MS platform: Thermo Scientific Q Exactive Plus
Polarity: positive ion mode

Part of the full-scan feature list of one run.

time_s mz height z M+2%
628 664.398 6.1e5 3 -
628 521.577 4.2e6 - -
628 527.325 3.9e6 - -
628 531.582 3.8e6 - -
628 535.587 3.7e6 2 -
628 521.327 3.7e6 2 -
628 527.074 3.5e6 2 -
628 535.838 3.4e6 - -
628 523.068 3.3e6 2 -
628 532.795 3.2e6 2 -
628 522.817 3.1e6 2 -
628 531.331 2.8e6 2 -
628 540.596 2.7e6 - -
628 713.780 1.7e6 3 -
628 524.282 1.7e6 2 -
628 508.807 1.4e6 1 13
628 508.556 1.4e6 2 -
628 517.070 1.3e6 2 -
628 512.813 1.3e6 2 -
628 513.063 1.2e6 - -
628 517.320 1.2e6 - -
628 504.300 1.2e6 2 -
628 689.090 1.2e6 3 -
628 522.078 1.2e6 - -
628 504.550 1.1e6 - -
628 527.826 1.0e6 - -
628 532.083 1.0e6 - -
628 536.341 7.9e5 - -
628 708.105 7.2e5 3 -
628 683.414 6.2e5 3 -
628 679.073 6.1e5 3 -
628 522.314 6.0e5 3 -
628 702.429 5.9e5 3 -
629 547.007 2.1e6 3 -
629 541.332 1.1e6 3 -
629 609.328 9.6e5 1 -
630 514.065 8.8e5 2 -
630 513.813 7.4e5 2 -
631 532.332 3.7e6 2 -
631 532.583 3.5e6 2 -
631 497.283 3.1e6 2 -
631 519.563 1.5e6 2 -
631 528.076 1.4e6 2 -
631 528.327 1.4e6 2 -
631 524.070 1.3e6 - -
631 523.819 1.3e6 2 -
631 515.306 1.2e6 2 -
631 515.557 1.1e6 - -
631 703.765 9.8e5 3 -
631 480.256 7.9e5 - -
631 489.271 6.3e5 - -
632 538.081 3.6e6 2 -
632 538.331 3.6e6 2 -
632 546.845 3.5e6 - -
632 542.588 3.5e6 - -
632 542.337 3.3e6 2 -
632 546.594 3.3e6 2 -
632 534.075 3.2e6 - -
632 533.824 3.0e6 2 -
632 551.603 2.5e6 - -
632 526.286 1.6e6 2 -
632 519.814 1.3e6 1 -
632 728.456 1.0e6 3 -
632 543.089 1.0e6 - -
632 418.207 1.0e6 - -
632 534.577 9.4e5 - -
632 517.772 6.6e5 2 -
632 561.683 1.8e6 3 -
633 554.809 2.5e6 2 -
633 546.295 1.5e6 2 -
633 556.008 7.8e5 - -
634 543.590 3.7e6 - -
634 549.338 3.5e6 - -
634 557.852 3.2e6 - -
634 543.339 3.1e6 2 -
634 557.601 3.0e6 2 -
634 553.595 2.9e6 - -
634 549.087 2.9e6 2 -
634 545.081 2.9e6 - -
634 553.344 2.8e6 2 -
634 544.830 2.5e6 2 -
634 562.610 2.5e6 - -
634 530.570 1.3e6 2 -
634 539.333 1.2e6 - -
634 535.077 1.2e6 - -
634 539.082 1.2e6 2 -
634 530.820 1.2e6 2 -
634 549.840 1.1e6 - -
634 526.313 1.1e6 2 -
634 526.564 1.0e6 - -
634 743.131 1.0e6 3 -
634 544.091 9.7e5 - -
634 558.353 9.6e5 - -
634 718.440 9.2e5 3 -
634 545.583 9.1e5 - -
634 525.071 9.0e5 - -
634 554.097 8.9e5 - -
635 452.312 6.1e5 1 -
636 273.076 1.0e6 - -
636 424.305 7.1e5 1 -
636 551.667 6.0e5 3 -
636 568.858 3.7e6 - -
636 560.345 3.6e6 - -
636 564.601 3.6e6 - -
636 554.346 3.5e6 2 -
636 554.596 3.4e6 - -
636 568.607 3.3e6 2 -
636 560.094 3.2e6 2 -
636 556.088 3.2e6 2 -
636 555.837 2.9e6 2 -
636 564.350 2.8e6 2 -
636 573.616 2.4e6 - -
636 519.797 1.7e6 2 -
636 541.576 1.6e6 2 -
636 548.298 1.5e6 2 -
636 576.693 1.5e6 - -
636 550.340 1.5e6 - -
636 550.089 1.5e6 2 -
636 537.570 1.4e6 - -
636 545.833 1.4e6 2 -
636 546.083 1.4e6 - -
636 537.321 1.3e6 2 -
636 541.827 1.2e6 - -
636 569.360 1.1e6 - -
636 555.098 9.9e5 - -
636 536.078 9.2e5 - -
636 511.284 7.8e5 - -
636 757.807 7.4e5 3 -
636 577.027 7.3e5 - -
636 570.683 7.0e5 3 -
636 565.008 6.4e5 - -
636 733.116 6.1e5 3 -
636 539.785 5.9e5 2 -
637 576.822 2.3e6 2 -
637 568.308 1.4e6 2 -
637 565.103 1.2e6 - -
637 560.846 1.1e6 - -
637 464.285 6.2e5 - -
638 434.257 7.7e5 - -
639 579.864 3.0e6 - -
639 575.608 2.6e6 2 -
639 575.357 2.6e6 2 -
639 571.100 2.5e6 2 -
639 579.614 2.4e6 2 -
639 584.622 2.3e6 - -
639 566.843 2.1e6 2 -
639 552.582 1.2e6 2 -
639 561.096 1.2e6 2 -
639 557.090 1.1e6 - -
639 546.833 9.5e5 2 -
639 580.368 8.5e5 - -
639 585.358 8.3e5 3 -
639 571.853 7.9e5 - -
639 547.084 7.6e5 2 -
640 565.603 3.7e6 - -
640 565.353 3.5e6 2 -
640 571.351 2.8e6 1 -
640 567.094 2.4e6 2 -
640 591.034 1.6e6 3 -
640 561.347 1.5e6 - -
640 548.576 1.4e6 - -
640 552.833 1.3e6 1 -
640 556.839 1.2e6 2 -
640 548.326 1.1e6 2 -
640 566.104 1.1e6 - -
640 772.482 6.5e5 3 -
640 140.115 2.8e6 - -
640 557.840 9.3e5 2 -
640 195.138 7.6e5 - -
640 533.297 7.3e5 2 -
641 590.871 2.8e6 2 -
641 586.614 2.4e6 - -
641 577.850 2.3e6 2 -
641 595.629 2.1e6 - -
641 541.810 1.5e6 2 -
641 570.312 1.4e6 2 -
641 590.321 1.3e6 2 -
641 559.583 1.2e6 - -
641 563.840 1.1e6 - -
641 558.091 9.3e5 2 -
641 524.282 8.1e5 2 -
642 576.609 3.4e6 - -
642 576.359 3.1e6 2 -
642 582.358 2.9e6 - -
642 586.363 2.4e6 2 -
642 590.620 2.4e6 2 -
642 578.101 2.4e6 2 -
642 582.107 2.2e6 2 -
642 163.039 2.2e6 1 -
642 598.835 2.1e6 2 -
642 568.097 1.3e6 - -
642 563.589 1.2e6 2 -
642 567.846 1.2e6 2 -
642 577.111 1.2e6 - -
642 559.333 1.1e6 2 -
642 582.859 9.5e5 - -
642 587.116 7.8e5 - -
642 462.682 6.7e5 - -
643 605.709 1.5e6 3 -
643 462.233 9.4e5 1 -
